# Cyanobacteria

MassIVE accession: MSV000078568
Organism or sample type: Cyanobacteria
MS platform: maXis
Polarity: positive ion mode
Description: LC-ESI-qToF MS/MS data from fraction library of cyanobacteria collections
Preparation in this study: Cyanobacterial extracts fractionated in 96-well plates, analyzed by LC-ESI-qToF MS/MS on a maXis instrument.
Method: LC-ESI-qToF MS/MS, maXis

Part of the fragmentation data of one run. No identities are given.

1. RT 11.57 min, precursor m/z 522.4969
strong (>30%): 175.076 519.343 520.346
medium (5-30%): 176.075 270.315 271.316 330.273 414.306 502.567 520.572

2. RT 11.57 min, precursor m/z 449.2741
strong (>30%): 415.245 447.280 449.277
medium (5-30%): 141.125 171.064 173.141 242.925 308.195 447.177 447.332

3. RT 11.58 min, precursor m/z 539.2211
strong (>30%): 217.107 226.941 257.098 265.958 413.300 469.360 536.360 537.571
medium (5-30%): 536.310 537.342

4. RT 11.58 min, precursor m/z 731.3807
strong (>30%): 727.468 728.575 729.500 729.576
medium (5-30%): 226.947 430.907 456.278 699.494 700.498 728.463

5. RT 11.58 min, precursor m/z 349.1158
strong (>30%): 159.107 235.943 259.898 328.784 346.260 346.316 347.116 347.163 347.204

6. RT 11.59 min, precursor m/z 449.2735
strong (>30%): 173.137 205.059 243.942 274.075 345.150 405.359 415.244 446.274 447.275 449.279

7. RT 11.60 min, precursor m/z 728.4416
strong (>30%): 175.076 245.148 391.153 413.291 455.275 557.363 685.430 724.545 725.534 726.468

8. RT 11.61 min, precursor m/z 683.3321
strong (>30%): 191.107 243.941 613.339 635.304 646.493 662.479 679.505 681.425 681.502 683.333

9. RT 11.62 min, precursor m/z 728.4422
strong (>30%): 137.057 175.074 191.103 455.272 685.434 686.432 713.506 724.534 725.545 726.556

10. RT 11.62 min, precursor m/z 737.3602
strong (>30%): 226.949 395.180 413.305 430.909 703.486 717.493 733.536 734.477 734.539 735.490

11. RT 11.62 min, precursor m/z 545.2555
strong (>30%): 175.075 203.189 389.913 441.307 463.308 481.252 543.469
medium (5-30%): 242.923 303.233 543.386

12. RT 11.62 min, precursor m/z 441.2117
strong (>30%): 438.500 439.505
medium (5-30%): 219.179 278.706 371.834 376.986 400.741 438.233 439.239 439.312
